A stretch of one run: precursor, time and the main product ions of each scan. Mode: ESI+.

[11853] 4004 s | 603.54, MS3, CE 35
**STRONG** 202.480,215.220,228.941,265.144,319.199
**MEDIUM** 277.319,461.772,529.383

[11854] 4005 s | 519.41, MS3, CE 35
**STRONG** 501.433
**MEDIUM** 184.125,185.012

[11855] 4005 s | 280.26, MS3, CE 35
**STRONG** 250.366,262.291
**MEDIUM** 95.051,121.021,135.025,154.109,175.226,245.281,252.208,263.226

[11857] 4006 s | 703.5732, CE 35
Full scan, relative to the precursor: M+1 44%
**STRONG** 685.531
**MEDIUM** 298.320,626.358
**WEAK** 520.518

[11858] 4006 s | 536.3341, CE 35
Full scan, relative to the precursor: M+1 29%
**STRONG** 518.348

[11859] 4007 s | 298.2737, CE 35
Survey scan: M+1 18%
**STRONG** 280.241

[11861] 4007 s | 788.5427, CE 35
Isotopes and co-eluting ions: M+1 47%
**STRONG** 604.633
**MEDIUM** 603.592
**WEAK** 780.402

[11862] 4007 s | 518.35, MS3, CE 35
**STRONG** 184.034,500.419

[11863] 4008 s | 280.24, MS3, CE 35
**STRONG** 250.348,262.283
**MEDIUM** 90.909,118.922,121.075,134.945,154.211,245.271,260.301,263.304

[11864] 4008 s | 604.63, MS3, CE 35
**STRONG** 264.467,267.504
**MEDIUM** 266.558,320.196,341.480,530.978

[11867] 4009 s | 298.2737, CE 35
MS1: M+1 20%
**STRONG** 280.290

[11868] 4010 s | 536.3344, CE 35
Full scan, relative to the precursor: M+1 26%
**STRONG** 518.370
**WEAK** 500.242

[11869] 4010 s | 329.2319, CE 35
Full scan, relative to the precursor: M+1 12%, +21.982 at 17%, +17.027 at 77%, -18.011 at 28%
**STRONG** 310.933
**MEDIUM** 184.094,252.970,292.987,295.194,319.805
**WEAK** 271.216,311.697

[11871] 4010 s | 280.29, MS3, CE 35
**STRONG** 250.275,262.253
**MEDIUM** 94.996,120.895,133.024,135.086,154.054,245.267,260.260,263.197

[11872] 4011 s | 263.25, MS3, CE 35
**STRONG** 245.292
**MEDIUM** 80.999,94.993,119.009,133.023,147.092,161.333,175.132,205.198,235.275

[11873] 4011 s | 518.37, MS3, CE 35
**STRONG** 500.450
**MEDIUM** 184.100

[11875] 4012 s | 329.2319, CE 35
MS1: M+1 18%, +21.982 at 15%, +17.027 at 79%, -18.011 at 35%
**STRONG** 310.907
**MEDIUM** 251.060,253.020,283.165,293.196,312.131
**WEAK** 298.320,319.713

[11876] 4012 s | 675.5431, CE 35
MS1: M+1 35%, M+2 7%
**STRONG** 657.362
**MEDIUM** 311.128,421.364,501.250,502.145,526.484,544.390,571.283,625.491,661.352

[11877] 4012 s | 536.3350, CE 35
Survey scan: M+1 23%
**STRONG** 518.473
**MEDIUM** 517.780

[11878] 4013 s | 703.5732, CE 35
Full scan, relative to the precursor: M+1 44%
**STRONG** 587.557,686.560
**MEDIUM** 295.031,509.072,604.714,634.271,669.626,685.418,687.471,688.474

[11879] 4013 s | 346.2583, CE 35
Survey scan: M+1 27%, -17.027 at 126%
**STRONG** 229.065,315.308,328.404,329.206
**MEDIUM** 170.879,227.215,276.342,293.327,297.266,310.029

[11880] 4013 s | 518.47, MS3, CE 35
**STRONG** 500.475
**MEDIUM** 184.111

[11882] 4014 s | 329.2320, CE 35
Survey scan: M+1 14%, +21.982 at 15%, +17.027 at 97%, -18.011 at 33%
**STRONG** 310.999
**MEDIUM** 183.877,250.856,252.874,287.900,293.256
**WEAK** 294.284,319.700

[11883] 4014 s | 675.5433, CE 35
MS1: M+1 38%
**STRONG** 598.409,630.875,632.441,657.424
**MEDIUM** 299.263,369.444,392.667,415.215,475.408,629.288

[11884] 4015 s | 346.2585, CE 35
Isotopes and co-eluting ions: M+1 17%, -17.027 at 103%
**STRONG** 229.143,297.133,304.865,315.114,326.325,328.255,329.205
**MEDIUM** 209.027,283.098,311.190

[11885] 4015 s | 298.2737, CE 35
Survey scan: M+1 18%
**STRONG** 281.232

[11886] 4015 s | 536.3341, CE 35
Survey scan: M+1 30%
**STRONG** 183.982,520.415

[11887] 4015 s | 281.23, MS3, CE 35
**STRONG** 263.284
**MEDIUM** 95.066,96.037,106.871,108.954,246.374,251.293,253.245,261.368,264.300

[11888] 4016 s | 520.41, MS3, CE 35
**STRONG** 337.306,502.277
**MEDIUM** 167.209,443.567,503.016
**WEAK** 283.596

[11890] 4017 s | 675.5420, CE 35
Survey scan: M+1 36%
**STRONG** 657.345
**MEDIUM** 298.310,346.907,369.196,391.207,557.721,617.324,634.814,638.636,647.477

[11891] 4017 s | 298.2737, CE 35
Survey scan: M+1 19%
**STRONG** 281.273

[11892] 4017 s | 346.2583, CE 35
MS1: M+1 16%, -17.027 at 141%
**STRONG** 297.192,328.284,328.979
**MEDIUM** 184.041,229.227,275.300,282.713,293.136,310.305,315.143

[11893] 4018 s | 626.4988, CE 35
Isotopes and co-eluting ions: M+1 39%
**STRONG** 298.335,368.835,385.203,447.268,532.972,586.260,608.757
**MEDIUM** 322.137,470.801,554.338

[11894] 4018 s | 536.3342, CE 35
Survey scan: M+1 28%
**STRONG** 184.099,520.427
**MEDIUM** 529.102

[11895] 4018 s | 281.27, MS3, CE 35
**STRONG** 251.280,263.227
**MEDIUM** 95.208,140.051,140.877,155.100,246.171,253.221,261.250,264.245

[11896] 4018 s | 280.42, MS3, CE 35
**STRONG** 262.298,263.271
**MEDIUM** 90.837,154.244,155.167,163.175,168.235,246.274,251.441,261.577

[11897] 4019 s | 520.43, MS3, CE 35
**STRONG** 337.233,502.626
**MEDIUM** 175.247,245.213,320.077,419.640,443.234,479.204,503.906
**WEAK** 249.552

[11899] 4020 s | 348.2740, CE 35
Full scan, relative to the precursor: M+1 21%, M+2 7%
**STRONG** 173.058,212.998,299.076,330.201,331.303
**MEDIUM** 243.142,263.287,302.090,313.379,317.389

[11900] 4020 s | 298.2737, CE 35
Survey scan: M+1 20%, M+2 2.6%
**STRONG** 281.223

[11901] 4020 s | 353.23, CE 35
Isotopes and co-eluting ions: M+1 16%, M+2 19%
**STRONG** 335.072
**MEDIUM** 195.030,225.061,251.008,293.274,317.335,343.709
**WEAK** 261.115,335.701

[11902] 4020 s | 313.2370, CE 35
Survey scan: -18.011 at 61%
**STRONG** 295.147
**MEDIUM** 277.250

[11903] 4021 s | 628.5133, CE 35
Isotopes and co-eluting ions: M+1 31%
**STRONG** 268.028,280.295,298.280,582.000,610.686,618.651
**MEDIUM** 354.220,367.353,431.817,572.638

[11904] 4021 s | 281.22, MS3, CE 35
**STRONG** 251.319,263.235
**MEDIUM** 91.000,119.035,136.205,154.108,162.212,246.293,261.320,264.221

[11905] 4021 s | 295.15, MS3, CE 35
**STRONG** 277.255
**WEAK** 249.243,259.044

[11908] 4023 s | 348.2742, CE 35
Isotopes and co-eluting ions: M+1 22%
**STRONG** 120.845,245.216,267.106,299.301,310.292,311.028,312.931,317.316,320.202,331.178

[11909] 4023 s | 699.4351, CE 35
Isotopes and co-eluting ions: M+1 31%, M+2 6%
**STRONG** 369.252
**MEDIUM** 333.334

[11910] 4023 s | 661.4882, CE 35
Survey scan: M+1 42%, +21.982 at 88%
**STRONG** 280.980,340.356,341.309,393.008,576.183
**MEDIUM** 387.302,431.045

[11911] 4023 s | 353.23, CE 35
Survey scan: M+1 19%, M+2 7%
**STRONG** 335.212
**MEDIUM** 195.055,225.048,265.267,295.313,309.136,311.944,317.244,321.950,343.872

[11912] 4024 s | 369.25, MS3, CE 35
**STRONG** 211.127,333.317,351.378
**MEDIUM** 228.801,239.084,240.213,241.072,315.226,350.774

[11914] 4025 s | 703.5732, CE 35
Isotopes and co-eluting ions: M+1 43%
**STRONG** 373.293,685.547,686.453
**MEDIUM** 374.281,626.441,684.903
**WEAK** 337.139,390.051,543.455,578.590

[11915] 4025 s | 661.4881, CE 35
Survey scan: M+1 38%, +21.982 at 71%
**STRONG** 513.143,580.412,603.053,617.481

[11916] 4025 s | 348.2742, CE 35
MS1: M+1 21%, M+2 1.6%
**STRONG** 173.009,312.722
**MEDIUM** 267.023,278.719,331.355

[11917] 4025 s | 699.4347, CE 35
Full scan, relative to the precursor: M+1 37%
**STRONG** 369.224
**MEDIUM** 333.319

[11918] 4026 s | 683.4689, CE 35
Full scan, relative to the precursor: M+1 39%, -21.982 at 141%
**STRONG** 353.297
**MEDIUM** 317.251,335.320,665.350

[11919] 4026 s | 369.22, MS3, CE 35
**STRONG** 211.082,333.337,351.261
**MEDIUM** 228.801,239.063
**WEAK** 241.193

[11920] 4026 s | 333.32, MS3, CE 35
**STRONG** 315.250
**MEDIUM** 181.111,211.225,225.182,249.107,263.161,289.962,294.539,297.142,303.132

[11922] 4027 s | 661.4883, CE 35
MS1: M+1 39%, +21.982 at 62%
**STRONG** 385.164,489.472,498.987,504.542,599.512,602.646,643.332
**MEDIUM** 413.669,523.350,625.174

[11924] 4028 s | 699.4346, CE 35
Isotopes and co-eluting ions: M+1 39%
**STRONG** 369.249
**MEDIUM** 333.299

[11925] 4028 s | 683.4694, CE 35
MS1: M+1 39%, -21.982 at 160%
**STRONG** 353.255
**MEDIUM** 317.086
**WEAK** 665.815

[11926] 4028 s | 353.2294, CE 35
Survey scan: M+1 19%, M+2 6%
**STRONG** 195.113,335.258
**MEDIUM** 225.088,311.865,325.225,343.819

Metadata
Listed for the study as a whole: food metagenome, blank sample
Mass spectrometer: LTQ-FT (Thermo Fisher Scientific)
Run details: organism: food metagenome; food: Bread
Dataset: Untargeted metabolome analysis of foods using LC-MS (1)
